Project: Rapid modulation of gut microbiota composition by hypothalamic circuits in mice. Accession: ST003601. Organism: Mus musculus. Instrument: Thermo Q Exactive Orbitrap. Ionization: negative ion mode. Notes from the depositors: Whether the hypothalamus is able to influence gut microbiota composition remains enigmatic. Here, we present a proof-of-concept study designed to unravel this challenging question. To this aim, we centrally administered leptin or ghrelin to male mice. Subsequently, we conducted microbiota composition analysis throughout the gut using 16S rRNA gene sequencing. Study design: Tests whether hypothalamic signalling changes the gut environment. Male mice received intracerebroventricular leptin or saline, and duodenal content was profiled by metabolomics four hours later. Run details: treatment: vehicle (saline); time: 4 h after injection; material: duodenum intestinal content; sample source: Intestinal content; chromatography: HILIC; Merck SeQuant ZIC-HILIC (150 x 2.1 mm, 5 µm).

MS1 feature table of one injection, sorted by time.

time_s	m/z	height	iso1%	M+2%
381	84.0096	2.6e4	-	-
384	507.2731	2.9e5	-	-
384	514.1891	7.2e4	-	-
384	778.5787	4.3e4	-	-
388	774.5473	3.8e5	54	-
388	539.1219	3.4e5	-	-
388	748.5309	1.5e5	-	-
388	511.3037	8.6e4	-	-
388	129.0400	3.4e4	-	-
391	746.5137	5.0e5	55	-
391	528.2984	2.5e5	-	-
391	750.5472	2.3e5	42	-
394	722.5146	2.7e5	54	-
394	704.2981	1.2e5	-	-
394	118.0522	4.7e4	-	-
394	92.0107	4.5e4	-	-
398	885.5519	5.5e5	-	-
398	764.5265	2.5e5	-	-
398	790.5415	2.2e5	-	-
398	513.9770	1.1e5	-	-
398	752.5610	9.4e4	-	-
401	133.0154	5.0e5	-	-
401	151.0272	3.8e5	-	-
401	858.5265	1.1e5	-	-
401	140.9874	7.1e4	-	-
401	190.9293	5.1e4	-	-
401	116.0366	4.2e4	-	-
404	740.5237	5.9e5	-	-
404	179.0028	4.3e5	-	-
404	91.0146	6.5e4	-	-
408	714.5094	6.2e5	-	-
408	270.7444	3.6e4	-	-
411	91.9911	2.1e5	-	-
411	132.8690	1.8e5	-	-
414	513.9667	2.3e5	-	-
414	271.1272	1.3e5	-	-
421	128.8251	5.5e5	-	-
421	79.9566	9.9e4	-	-
421	79.9552	8.9e4	-	-
421	79.9536	5.3e4	-	-
424	496.2713	2.0e5	-	-
427	528.2622	5.6e5	-	-
427	71.0137	1.7e5	-	-
430	132.9930	6.1e5	-	-
430	134.8663	5.8e5	-	-
430	82.9723	2.5e5	-	-
430	194.9976	2.0e5	-	-
430	73.9707	5.2e4	-	-
434	297.0462	6.5e5	-	-
434	145.0153	6.1e5	-	-
434	328.2242	5.6e5	-	-
434	135.9721	5.5e5	-	-
434	85.0299	5.4e5	-	-
434	208.9863	4.8e5	-	-
434	71.0139	4.4e5	-	-
434	325.0413	3.9e5	-	-
434	66.0097	3.0e5	-	-
434	90.9808	2.6e5	-	-
434	250.0027	2.0e5	-	-
434	263.0405	1.9e5	-	-
434	147.0310	1.9e5	-	-
434	766.5419	1.8e5	-	-
434	83.0142	1.8e5	-	-
434	409.2360	1.7e5	-	-
434	354.9210	1.5e5	-	-
434	221.0306	1.3e5	-	-
434	100.0049	1.2e5	-	-
434	437.2673	1.0e5	-	-
434	352.9240	1.0e5	-	-
434	126.9063	9.3e4	-	-
434	127.0162	9.1e4	-	-
434	211.0288	8.1e4	-	-
434	124.0164	7.6e4	-	-
434	255.0121	6.9e4	-	-
434	159.0673	5.9e4	-	-
437	263.1398	7.3e5	-	-
437	592.3636	4.6e5	73	-
437	834.5296	3.7e5	54	-
437	146.0292	3.5e5	-	-
437	80.9641	3.2e5	-	-
437	144.9929	1.6e5	-	-
437	96.0099	1.3e5	-	-
437	218.9655	8.6e4	-	-
437	117.0570	7.9e4	-	-
437	140.0365	7.5e4	-	-
437	109.0420	7.2e4	-	-
437	72.9932	6.1e4	-	-
437	137.0255	5.6e4	-	-
437	154.0157	5.2e4	-	-
437	110.0260	4.9e4	-	-
437	137.0004	4.4e4	-	-
437	228.9013	3.6e4	-	-
440	254.9334	7.6e5	-	-
440	810.5312	4.1e5	-	-
440	166.9946	3.3e5	-	-
440	149.0465	2.6e5	-	-
440	272.9592	2.6e5	-	-
440	187.0385	2.5e5	-	-
440	91.0271	2.4e5	-	-
440	178.9781	2.4e5	-	-
440	182.9978	2.1e5	-	-
440	272.9282	2.0e5	-	-
440	289.6172	1.7e5	-	-
440	73.0296	1.6e5	-	-
440	84.9912	1.5e5	-	-
440	241.9800	1.5e5	-	-
440	162.9835	1.4e5	-	-
440	67.7378	1.3e5	-	-
440	214.0575	1.3e5	-	-
440	118.0061	1.2e5	-	-
440	124.9562	1.2e5	-	-
440	172.0267	1.2e5	-	-
440	68.2373	1.1e5	-	-
440	145.0518	1.1e5	-	-
440	183.0052	9.3e4	-	-
440	126.0321	9.2e4	-	-
440	172.0989	7.7e4	-	-
440	308.0775	6.8e4	-	-
440	296.9815	6.4e4	-	-
440	812.5443	6.4e4	-	-
440	303.2329	5.4e4	-	-
440	191.0106	4.9e4	-	-
440	194.0830	4.9e4	-	-
440	173.0828	3.9e4	-	-
440	118.0523	3.6e4	-	-
443	224.7633	6.6e5	-	-
443	303.0500	6.4e5	-	-
443	277.1556	4.3e5	-	-
443	220.7672	3.7e5	-	-
443	305.0467	2.0e5	-	-
443	80.9148	1.8e5	-	-
443	482.2940	1.7e5	-	-
443	226.7615	1.4e5	-	-
443	146.0470	1.1e5	-	-
443	103.0047	1.0e5	-	-
443	121.0056	8.1e4	-	-
443	161.0467	7.9e4	-	-
443	116.9084	6.4e4	-	-
443	150.0362	6.3e4	-	-
443	98.0256	5.9e4	-	-
443	90.9888	5.4e4	-	-
443	186.9441	5.0e4	-	-
443	94.9726	4.8e4	-	-
443	289.0690	4.7e4	-	-
443	399.2755	4.0e4	-	-
447	425.2770	6.3e5	-	-
447	82.9614	5.1e5	-	-
447	313.0235	4.3e5	-	-
447	236.9713	3.2e5	-	-
447	184.9935	1.5e5	-	-
447	152.9873	1.3e5	-	-
447	473.2763	9.4e4	-	-
447	82.7605	8.0e4	-	-
447	144.9246	7.9e4	-	-
447	96.9610	7.4e4	-	-
447	153.0316	6.7e4	-	-
450	266.0878	6.3e5	-	-
450	176.8182	5.9e5	-	-
450	254.9816	4.9e5	-	-
450	180.8139	3.6e5	-	-
450	283.0782	3.5e5	-	-
450	503.1774	3.4e5	-	-
450	256.0592	1.3e5	-	-
450	160.0449	1.1e5	-	-
450	61.4574	1.0e5	-	-
450	145.0630	8.6e4	-	-
450	118.9053	8.2e4	-	-
450	122.0260	6.9e4	-	-
450	156.0062	6.3e4	-	-
450	182.0465	5.7e4	-	-
450	91.0187	4.4e4	-	-
450	114.0208	4.3e4	-	-
450	136.0528	3.8e4	-	-
453	71.0139	4.5e5	-	-
453	213.0077	2.5e5	-	-
453	207.9946	2.3e5	-	-
453	83.0255	2.2e5	-	-
453	113.9902	2.2e5	-	-
453	169.0516	2.1e5	-	-
453	130.9312	1.7e5	-	-
453	512.3449	1.5e5	-	-
453	340.2243	1.1e5	-	-
453	138.0208	8.1e4	-	-
453	138.0320	7.7e4	-	-
453	82.9465	7.1e4	-	-
453	499.2538	6.2e4	-	-
453	165.0315	6.1e4	-	-
453	168.9821	5.2e4	-	-
453	188.0570	5.0e4	-	-
456	225.0079	6.1e5	-	-
456	421.1827	1.5e5	-	-
456	254.0263	1.4e5	-	-
456	254.0292	1.4e5	-	-
456	227.0086	1.2e5	-	-
456	91.0150	9.6e4	-	-
456	113.0005	7.8e4	-	-
456	69.0094	7.2e4	-	-
456	158.0833	6.4e4	-	-
456	142.9829	5.6e4	-	-
456	84.9436	5.4e4	-	-
